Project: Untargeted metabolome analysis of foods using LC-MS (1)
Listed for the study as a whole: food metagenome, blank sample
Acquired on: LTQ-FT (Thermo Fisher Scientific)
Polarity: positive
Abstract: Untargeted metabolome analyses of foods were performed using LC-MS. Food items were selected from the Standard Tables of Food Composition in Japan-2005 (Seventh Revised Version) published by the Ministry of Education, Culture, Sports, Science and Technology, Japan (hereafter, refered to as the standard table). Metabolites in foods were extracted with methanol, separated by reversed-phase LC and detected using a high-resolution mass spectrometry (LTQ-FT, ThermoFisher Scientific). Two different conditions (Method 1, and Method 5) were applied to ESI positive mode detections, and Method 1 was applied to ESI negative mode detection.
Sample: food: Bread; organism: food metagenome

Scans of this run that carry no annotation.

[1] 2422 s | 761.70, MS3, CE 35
BIG PEAKS, 40-100% at m/z 530.4463 752.7189 627.9100 480.3640 464.1342 577.3801 578.3964 549.4495.
MID-SIZE PEAKS, 10-40% at m/z 532.2346 452.3802 628.5443 753.4233 594.2419 367.1375 365.0844 576.6215 743.9836 339.4778 626.1755 504.6964 645.3142 407.4302 481.5016 338.8320 268.0200 310.3157 739.1254 450.3901.

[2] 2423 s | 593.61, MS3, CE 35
BIG PEAKS, 40-100% at m/z 522.0580 464.9819 578.6618.
MID-SIZE PEAKS, 10-40% at m/z 524.5095 256.7964 505.0828 582.1641 314.2905 497.4329 496.1846 513.5811 523.8781 402.6040 550.4260 403.3033 502.3378.
SMALL PEAKS, 0-10% at m/z 303.4207 286.5223 490.8209 479.4836 507.2979 355.1667 522.6769 296.9615 545.3895 257.6264 557.0722 284.1636.

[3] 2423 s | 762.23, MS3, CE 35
BIG PEAKS, 40-100% at m/z 752.8430 530.4116 577.3812 627.9413 753.5889 464.3180.
MID-SIZE PEAKS, 10-40% at m/z 480.2823 465.1537 576.6920 628.6545 549.2321 531.5545 594.3510 452.4863 532.3604 339.1768 578.2899 367.1652 579.1960 436.3019 321.9236 435.2888 684.5667 645.4319 481.2662 381.2543 674.3303 626.4230.

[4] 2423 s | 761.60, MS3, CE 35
BIG PEAKS, 40-100% at m/z 530.4897 628.0270 752.8721.
MID-SIZE PEAKS, 10-40% at m/z 577.4666 480.3370 464.5043 578.2970 594.2999 549.6097 576.8618 365.1326 645.5770 531.5250 532.2114 452.1915 339.1783 512.3585.
SMALL PEAKS, 0-10% at m/z 407.2883 646.6879 268.1050 639.1809 513.4335 626.4068 481.2504 732.8199 322.2922 437.3474 620.3270.

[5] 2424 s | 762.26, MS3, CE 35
BIG PEAKS, 40-100% at m/z 530.4084 752.8723 464.5066 577.3649 627.9103 531.5063.
MID-SIZE PEAKS, 10-40% at m/z 753.7882 452.2803 578.7112 480.4061 594.3275 436.3719 628.6499 684.3415 365.1364 339.1960 549.4440 576.3989 532.4719 595.2969 453.4017.
SMALL PEAKS, 0-10% at m/z 645.5734 435.4104 381.3332 739.8142 745.6081 743.7065 463.6865.

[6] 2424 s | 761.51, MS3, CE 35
BIG PEAKS, 40-100% at m/z 530.4682 628.1308 752.9022 480.3396.
MID-SIZE PEAKS, 10-40% at m/z 594.3991 577.3677 464.1095 549.3585 452.3650 339.2612 464.8070 268.0093 367.1774 578.3355 684.3226 744.2899 407.2705 435.3293 531.5687 532.4668 436.1534 645.3684 626.2382 522.4905.
SMALL PEAKS, 0-10% at m/z 576.3797 465.5822 753.7360 462.1705.

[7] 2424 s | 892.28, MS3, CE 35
BIG PEAKS, 40-100% at m/z 853.4297 859.3102 877.4730 831.1248 820.7504.
MID-SIZE PEAKS, 10-40% at m/z 880.1656 876.6769 872.2504 810.9782 880.8918 857.4234 811.9355 808.1235 827.2429 878.4902 838.4156 791.5842 854.9330 874.2332 871.5396 849.0656 862.5187 793.1608 860.2708 883.1611 854.1719 844.4211 850.7332.

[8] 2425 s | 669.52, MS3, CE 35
BIG PEAKS, 40-100% at m/z 644.5264.
MID-SIZE PEAKS, 10-40% at m/z 623.5599 646.5579 643.1071 655.7326 638.0801 662.5229 634.8588 654.5793 647.9742.
SMALL PEAKS, 0-10% at m/z 633.6877 645.6356 215.1453 595.0711 263.4632 658.2131 489.8840 382.1866 355.5432.

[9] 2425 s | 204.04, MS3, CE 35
BIG PEAKS, 40-100% at m/z 146.9993.
SMALL PEAKS, 0-10% at m/z 160.0476.

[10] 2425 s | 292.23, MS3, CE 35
BIG PEAKS, 40-100% at m/z 275.2987 221.1252.
MID-SIZE PEAKS, 10-40% at m/z 204.0511.
SMALL PEAKS, 0-10% at m/z 274.5355 168.9686.

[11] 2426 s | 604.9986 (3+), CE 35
BIG PEAKS, 40-100% at m/z 761.7349.
MID-SIZE PEAKS, 10-40% at m/z 593.5485 762.6497 733.2087.
SMALL PEAKS, 0-10% at m/z 594.1684 292.1822 817.0993 1654.1012 465.0219 578.4194 349.1393 825.6638 579.5613 734.0659 275.0993 763.7282 628.1790 658.4108 181.1455 545.3511 771.3279 555.5724 689.1590 663.9958 588.4485 715.7363 811.9382 1813.4635.

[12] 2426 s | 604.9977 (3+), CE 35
BIG PEAKS, 40-100% at m/z 761.7040.
MID-SIZE PEAKS, 10-40% at m/z 593.6365.
SMALL PEAKS, 0-10% at m/z 733.1326 578.6555 292.1939 817.4827 591.7386 762.6107 275.0363 628.1207 545.0150 763.3649 594.7836 521.9111 590.1017 588.5281 691.8405 349.1625 641.1873 928.6921.

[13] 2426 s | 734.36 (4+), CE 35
BIG PEAKS, 40-100% at m/z 892.1461.
MID-SIZE PEAKS, 10-40% at m/z 1999.4672 669.3846.
SMALL PEAKS, 0-10% at m/z 1875.6085 1943.9832 1984.4021 1952.5627 715.5535 1977.3234 1969.8596 720.0475 1934.6320 1960.7914 705.7946 886.2650 941.5361 1997.7164 1794.4279 893.3543.

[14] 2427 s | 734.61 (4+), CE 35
BIG PEAKS, 40-100% at m/z 892.3059.
MID-SIZE PEAKS, 10-40% at m/z 669.4638.
SMALL PEAKS, 0-10% at m/z 1999.1936 891.6230 941.0628 1971.3254 893.7707 706.2381 1989.2034 1995.8759.

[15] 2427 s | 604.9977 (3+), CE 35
BIG PEAKS, 40-100% at m/z 761.7645.
MID-SIZE PEAKS, 10-40% at m/z 593.8480 762.7349.
SMALL PEAKS, 0-10% at m/z 733.2043 578.6580 292.0500 825.9340 734.1021 817.3853 593.2260 275.2114 590.6798 720.0314 752.7309 627.9232 655.8879 465.0784 349.2623 763.8846 579.9196 498.4094 628.7596 855.7725 508.3578 929.4130 658.1682 1155.9363.

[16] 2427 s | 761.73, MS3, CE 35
BIG PEAKS, 40-100% at m/z 628.1274 530.3846.
MID-SIZE PEAKS, 10-40% at m/z 752.7614 549.2706 577.4444 464.2670 578.3897 452.4061 480.3257 367.3022 733.4539 436.3068 594.3161 531.4910 684.7025 533.6349 753.5865 303.3464 653.4634 465.0078 576.8234 648.2900.
SMALL PEAKS, 0-10% at m/z 532.6998 407.5083 646.6266 435.2224 566.3099 419.1063.

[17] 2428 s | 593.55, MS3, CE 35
BIG PEAKS, 40-100% at m/z 578.5151.
MID-SIZE PEAKS, 10-40% at m/z 521.9583 314.0862 497.2310 465.0198 284.0494.
SMALL PEAKS, 0-10% at m/z 507.3738 419.3161 525.4562 582.8745 567.4926 526.4999 483.1411 256.1812 513.5470 554.9973.

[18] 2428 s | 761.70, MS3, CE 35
BIG PEAKS, 40-100% at m/z 752.8714 628.0727 530.5138 577.2062.
MID-SIZE PEAKS, 10-40% at m/z 480.3795 531.7231 578.2603 465.1354 452.2979 464.3539 645.4868 684.4922 435.3582 532.4977 522.0174 579.0251 619.6328 753.6359 478.2145 744.1363 594.2286 590.0751 462.5579 646.7451.
SMALL PEAKS, 0-10% at m/z 551.5590 353.3423 309.7464 692.6459.

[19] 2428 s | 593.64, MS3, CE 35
BIG PEAKS, 40-100% at m/z 465.1956 578.6003 584.2157.
MID-SIZE PEAKS, 10-40% at m/z 513.4101 582.1323 579.3984 496.5179 556.2687 524.2421 506.9356 212.9339 530.4459 521.7790.
SMALL PEAKS, 0-10% at m/z 575.0617 314.2544 545.3458 426.8908 315.2205 490.9087 332.7706 269.2683 580.8144 456.3167 450.3326 351.2740 497.3537 285.3456 504.5724.

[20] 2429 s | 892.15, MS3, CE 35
BIG PEAKS, 40-100% at m/z 863.0975 877.9039 853.0151 859.1542 820.7394 811.2747 805.7242 876.9525 807.3853 815.3474 845.3072.
MID-SIZE PEAKS, 10-40% at m/z 857.4172 788.5307 860.7469 826.4169 823.2855 882.9450 871.1063 821.3645 880.1068 860.0240 856.7230 841.5608 854.0130 797.6094 806.4872 831.0605 847.4474.

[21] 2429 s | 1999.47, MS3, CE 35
BIG PEAKS, 40-100% at m/z 1911.5657 1987.0867.
MID-SIZE PEAKS, 10-40% at m/z 1994.9165 1979.6973 1944.0452.
SMALL PEAKS, 0-10% at m/z 1841.8682 1934.2944 1732.3020 1985.4006 1992.4597 1965.1589 1942.7632 1904.5471 1970.2451 1895.0493 1848.8508 1905.9939 1894.3079 1793.1560 1907.5291 1892.6541 1953.4929 1950.3567 1919.9504 1962.1067 1991.0498 1912.9094 1857.8054.

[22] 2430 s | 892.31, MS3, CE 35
BIG PEAKS, 40-100% at m/z 859.0810 863.0480 880.2937 859.9776 877.8435 807.6933 877.0438 820.7179 853.9464 847.9830.
MID-SIZE PEAKS, 10-40% at m/z 882.4196 853.1538 871.6304 810.9991 883.0978 805.3648 857.5756 854.7546 831.0212 815.6323 844.5353 826.3676 808.4366 866.1286 811.8362 876.4290 841.2034 867.1348.

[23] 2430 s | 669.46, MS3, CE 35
BIG PEAKS, 40-100% at m/z 645.4522 658.0683 625.7267 611.3794 640.0582 654.2824.
MID-SIZE PEAKS, 10-40% at m/z 660.8665 586.8140 599.3647 661.9958 634.6699 623.5955 640.8108.

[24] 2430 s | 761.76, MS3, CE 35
BIG PEAKS, 40-100% at m/z 752.8875 530.3954 531.5704 577.4755 628.0691 629.0685 465.1745 513.4362.
MID-SIZE PEAKS, 10-40% at m/z 578.5164 464.1298 452.4265 594.4489 339.3634 435.1187 512.6351 549.3784 753.7650 504.4242 718.1747 566.4254 647.4713 365.4769 537.4033 311.3631 419.2792 453.4235 436.4069 267.7542.

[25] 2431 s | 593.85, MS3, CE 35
BIG PEAKS, 40-100% at m/z 578.6811 524.4084 464.8011 456.0839 465.6099.
MID-SIZE PEAKS, 10-40% at m/z 513.4584 579.6894 521.8637 531.6448 570.0180 582.4589 522.5013 402.0217 478.9238 506.8344 452.8861 496.5560.
SMALL PEAKS, 0-10% at m/z 285.1833 575.8649 313.9724 286.0670 213.2050 298.1094.

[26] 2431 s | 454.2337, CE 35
BIG PEAKS, 40-100% at m/z 204.0739 292.1191 308.2960 437.3006.
MID-SIZE PEAKS, 10-40% at m/z 436.3676 275.1876.
SMALL PEAKS, 0-10% at m/z 146.9413 234.0451 221.1169 318.3185 290.2952 172.1052 438.4678 309.2934 155.1240 205.1070 334.0648 441.3839 333.3927.

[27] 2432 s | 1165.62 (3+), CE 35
BIG PEAKS, 40-100% at m/z 1253.8523 1408.4274 987.5042 1963.4786 1472.2045.
MID-SIZE PEAKS, 10-40% at m/z 1017.7200 963.2179 1901.5554 1568.7863 1110.0095 1204.1252 1238.6846 1949.4144 1359.0966 551.3254 678.4797 1922.4142 1974.0300 1086.7009 988.6031 1356.8596 899.1442.
SMALL PEAKS, 0-10% at m/z 1946.0305 1859.2618 1245.4104 1798.9169 1302.9707 1489.7728.

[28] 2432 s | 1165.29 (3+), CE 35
BIG PEAKS, 40-100% at m/z 1964.0809 1253.6807.
MID-SIZE PEAKS, 10-40% at m/z 987.6024 1997.3810 1807.8982 1408.3776 1954.6145 1358.6776 1017.7416 1471.6302 1989.3650 1568.7875.
SMALL PEAKS, 0-10% at m/z 1238.6074 1204.2739 963.1213 1972.2225 1472.5134 1149.6361 1279.8667 1798.8977 551.4981 1407.6609 1068.9911 1696.8440 1990.5442 1150.5906 1109.8434 1214.6375.

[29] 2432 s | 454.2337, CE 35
BIG PEAKS, 40-100% at m/z 204.0863 292.2697 308.2380.
MID-SIZE PEAKS, 10-40% at m/z 437.2681 436.3301 275.1811 205.0491 146.9939 293.2589.
SMALL PEAKS, 0-10% at m/z 438.3678 234.1486 309.3580 221.0074 290.2555 318.2099 276.2543 172.1548 163.0312 235.1287 155.0906.

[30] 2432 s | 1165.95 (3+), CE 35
BIG PEAKS, 40-100% at m/z 1254.1317 987.5211.
MID-SIZE PEAKS, 10-40% at m/z 1408.9691 963.2418 1017.6274 1471.9952 1408.3521 1018.6643 988.5115 1110.1201 1472.7794 1358.9360 1569.7841 1875.0817.
SMALL PEAKS, 0-10% at m/z 551.4256 1239.0195 1568.6962 678.3777 1204.8666 1140.4811 1961.0134 1086.6566 1356.7570 1536.6700 1600.8777 899.3192 1253.4255 1242.7754.
